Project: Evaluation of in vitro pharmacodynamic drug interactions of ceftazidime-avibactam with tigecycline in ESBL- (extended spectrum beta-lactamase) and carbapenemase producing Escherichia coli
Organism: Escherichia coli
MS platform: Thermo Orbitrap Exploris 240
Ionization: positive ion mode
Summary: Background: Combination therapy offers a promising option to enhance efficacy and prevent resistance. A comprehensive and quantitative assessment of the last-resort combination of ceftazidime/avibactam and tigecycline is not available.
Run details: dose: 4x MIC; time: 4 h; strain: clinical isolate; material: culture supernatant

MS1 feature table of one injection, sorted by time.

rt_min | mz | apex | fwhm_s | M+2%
14.00 | 201.123 | 2.4e6 | 6 | -
14.00 | 84.081 | 1.6e6 | 8 | -
14.05 | 577.282 | 5.4e5 | 7 | 18
14.07 | 294.148 | 3.7e6 | 9 | 5
14.08 | 166.086 | 5.0e6 | 16 | -
14.08 | 118.086 | 4.1e6 | 54 | -
14.08 | 72.081 | 3.3e6 | 10 | -
14.08 | 90.055 | 2.4e6 | 57 | -
14.08 | 88.039 | 1.2e6 | 3 | -
14.10 | 86.096 | 5.7e6 | 11 | -
14.10 | 150.058 | 2.8e6 | 6 | -
14.10 | 104.070 | 2.1e6 | 44 | -
14.10 | 334.161 | 8.5e5 | 6 | -
14.10 | 230.150 | 6.9e5 | 13 | -
14.11 | 489.241 | 5.6e5 | 6 | -
14.13 | 393.199 | 5.9e5 | 7 | -
14.13 | 405.198 | 5.1e5 | 6 | -
14.14 | 186.016 | 5.1e6 | 9 | -
14.14 | 88.039 | 2.5e6 | 5 | -
14.14 | 503.319 | 8.4e5 | 6 | -
14.14 | 405.209 | 8.3e5 | 6 | -
14.14 | 371.025 | 8.2e5 | 7 | -
14.14 | 252.163 | 5.6e5 | 6 | -
14.14 | 606.820 | 5.2e5 | 11 | -
14.16 | 72.081 | 3.1e6 | 8 | -
14.17 | 175.119 | 8.2e5 | 18 | -
14.19 | 361.183 | 3.7e6 | 6 | 2
14.19 | 304.161 | 3.3e6 | 7 | -
14.19 | 74.060 | 9.5e5 | 19 | -
14.20 | 425.214 | 3.0e6 | 6 | -
14.20 | 275.171 | 8.5e5 | 6 | -
14.20 | 333.140 | 7.9e5 | 6 | -
14.20 | 303.177 | 6.6e5 | 9 | -
14.22 | 532.272 | 5.9e5 | 6 | -
14.24 | 84.081 | 1.3e6 | 8 | -
14.24 | 719.366 | 1.3e6 | 15 | -
14.27 | 217.118 | 6.5e6 | 6 | -
14.27 | 287.124 | 4.7e6 | 7 | -
14.27 | 573.299 | 1.6e6 | 6 | -
14.27 | 173.128 | 1.1e6 | 7 | -
